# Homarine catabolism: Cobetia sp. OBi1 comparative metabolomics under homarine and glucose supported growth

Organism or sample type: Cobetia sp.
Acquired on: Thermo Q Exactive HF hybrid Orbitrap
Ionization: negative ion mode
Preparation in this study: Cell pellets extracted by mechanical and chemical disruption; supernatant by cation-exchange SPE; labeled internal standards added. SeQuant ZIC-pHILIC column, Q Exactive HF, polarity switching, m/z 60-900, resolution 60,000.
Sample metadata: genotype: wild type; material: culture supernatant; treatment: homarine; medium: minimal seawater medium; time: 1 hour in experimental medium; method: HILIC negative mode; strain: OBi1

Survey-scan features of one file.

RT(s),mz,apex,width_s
181,63.961,8.9e4,15
181,265.158,7.1e4,10
181,219.175,6.5e4,6
182,200.002,3.0e5,51
182,239.096,9.7e4,14
182,136.040,6.9e4,10
183,128.054,1.1e5,22
183,172.097,5.4e4,8
184,212.018,1.4e5,32
184,253.087,8.2e4,5
184,123.982,5.2e4,4
185,227.193,1.2e5,26
185,91.980,6.3e4,9
186,177.981,1.1e5,25
186,175.024,8.1e4,17
187,156.996,9.1e4,15
187,147.066,7.7e4,11
187,71.013,6.6e4,6
188,337.331,1.1e5,16
189,95.975,1.6e5,5
189,155.071,1.0e5,8
189,283.630,8.8e4,30
189,127.039,7.7e4,13
189,146.097,5.8e4,6
190,230.013,7.6e4,8
191,80.011,8.7e4,62
191,111.937,5.0e4,7
191,100.039,1.3e5,5
191,175.982,6.1e4,6
192,152.035,2.4e5,58
192,194.940,1.1e5,88
193,215.002,2.9e5,21
193,225.982,2.0e5,12
195,121.051,1.6e5,11
195,130.040,1.5e5,8
195,171.067,1.4e5,21
195,163.062,1.3e5,10
195,72.992,7.4e4,21
196,103.039,1.3e5,69
196,448.181,1.0e5,8
197,169.098,7.8e4,10
197,299.067,7.7e4,6
197,219.175,7.6e4,28
198,133.051,1.5e5,8
198,131.035,1.1e5,8
198,117.928,1.1e5,43
198,157.051,8.4e4,19
199,129.055,9.2e4,50
199,253.087,8.3e4,23
199,474.287,7.2e4,9
200,186.113,1.5e5,25
200,337.331,1.2e5,46
201,91.029,3.5e5,9
201,297.154,2.9e5,94
201,82.029,2.2e5,11
201,215.010,2.0e5,34
201,99.019,1.5e5,5
201,110.975,9.7e4,28
201,159.066,6.9e4,5
203,117.018,1.0e5,46
203,79.956,8.3e4,11
204,448.180,7.8e4,21
205,96.984,2.1e5,78
205,145.040,1.4e5,21
205,161.046,4.7e4,16
206,168.066,2.0e5,16
207,92.024,2.7e5,5
207,115.039,2.5e5,41
207,118.040,2.3e5,16
207,133.051,2.3e5,4
207,134.035,2.1e5,4
207,105.045,2.0e5,5
207,136.051,1.9e5,9
207,163.062,1.8e5,9
207,130.040,1.8e5,9
207,81.045,1.8e5,19
207,146.072,1.1e5,8
207,157.086,8.5e4,33
207,108.056,6.7e4,8
208,150.055,6.2e4,5
209,169.098,1.1e5,47
210,96.056,1.1e5,20
210,128.035,9.3e4,20
210,560.877,6.2e4,6
210,93.017,5.6e4,7
210,215.082,5.3e4,10
212,120.056,2.3e5,8
212,123.055,2.3e5,13
212,148.051,1.7e5,12
212,111.055,1.7e5,18
212,110.035,1.4e5,10
212,138.066,1.2e5,10
212,175.062,8.9e4,5
212,166.050,7.6e4,14
212,96.008,7.4e4,17
212,239.094,6.9e4,7
212,134.072,6.2e4,8
213,107.043,2.2e5,9
213,63.961,6.7e4,17
213,132.867,5.5e4,12
214,474.287,9.1e4,7
214,113.024,7.8e4,14
214,145.051,3.5e5,8
214,61.017,2.0e5,5
214,242.013,1.9e5,14
214,68.013,1.8e5,9
214,65.997,1.2e5,21
214,227.188,1.0e5,31
214,187.061,1.0e5,39
214,87.019,8.7e4,24
215,256.029,1.6e5,27
215,194.076,1.3e5,28
215,61.027,8.6e4,27
215,105.935,8.0e4,13
216,61.001,3.7e5,36
216,227.058,8.8e4,26
216,82.960,5.0e4,8
217,201.509,6.6e4,7
221,108.996,9.6e4,12
221,208.934,9.5e4,53
221,238.128,7.3e4,20
222,221.155,1.2e5,56
222,143.071,8.0e4,8
223,123.916,6.8e4,8
224,132.056,2.9e5,6
224,148.051,1.0e5,8
224,147.067,7.3e4,9
224,310.903,1.1e5,21
224,253.087,9.3e4,9
224,215.082,9.2e4,16
224,161.045,9.1e4,10
224,239.096,8.6e4,8
224,283.630,8.1e4,25
224,123.984,5.6e4,20
225,116.934,3.1e5,7
226,65.013,2.7e5,8
226,212.018,1.1e5,28
227,190.002,2.1e5,24
227,131.071,1.3e5,26
227,326.188,1.3e5,31
227,139.937,6.6e4,15
228,277.018,9.2e4,6
228,229.001,7.5e4,7
229,139.014,8.3e4,10
230,229.018,2.3e5,7
230,78.966,1.5e5,41
230,111.019,8.9e4,15
230,258.922,8.9e4,10
230,265.158,8.5e4,7
231,265.896,1.1e5,11
231,283.638,9.1e4,20
231,110.975,6.0e4,4
232,489.035,1.3e5,30
232,114.029,1.0e5,15
232,168.050,9.1e4,15
233,412.059,1.1e5,70
233,281.249,9.2e4,6
233,112.985,6.2e4,13
233,132.867,6.0e4,5
234,239.095,7.2e4,11
234,141.000,3.1e5,20
234,272.884,1.2e5,22
234,238.089,9.7e4,24
235,93.017,9.5e4,13
236,61.036,1.1e5,14
236,123.941,5.9e4,5
237,239.096,8.2e4,13
238,219.175,9.3e4,6
239,100.985,1.4e5,37
240,78.034,1.5e5,25
241,61.001,3.6e5,48
241,91.029,3.3e5,6
241,92.024,2.2e5,8
241,148.051,1.4e5,9
242,123.986,6.2e4,7
243,123.021,2.2e5,23
244,191.009,1.1e5,16
244,206.086,9.8e4,6
244,313.932,2.3e5,13
245,424.009,2.6e5,15
246,426.005,1.4e5,15
247,227.181,1.7e5,4
247,163.062,1.5e5,14
247,124.031,1.3e5,14
248,82.040,3.5e5,6
248,132.056,2.9e5,9
248,68.013,1.2e5,8
248,101.023,8.7e4,9
248,80.011,8.3e4,18
249,320.983,2.3e5,24
249,61.861,1.2e5,5
249,151.039,7.6e4,8
251,88.003,1.2e5,61
252,211.952,1.4e5,10
253,304.086,1.8e5,13
254,241.899,2.2e5,12
254,245.895,1.7e5,12
255,116.934,3.4e5,48
255,261.097,1.6e5,17
256,61.017,1.4e5,10
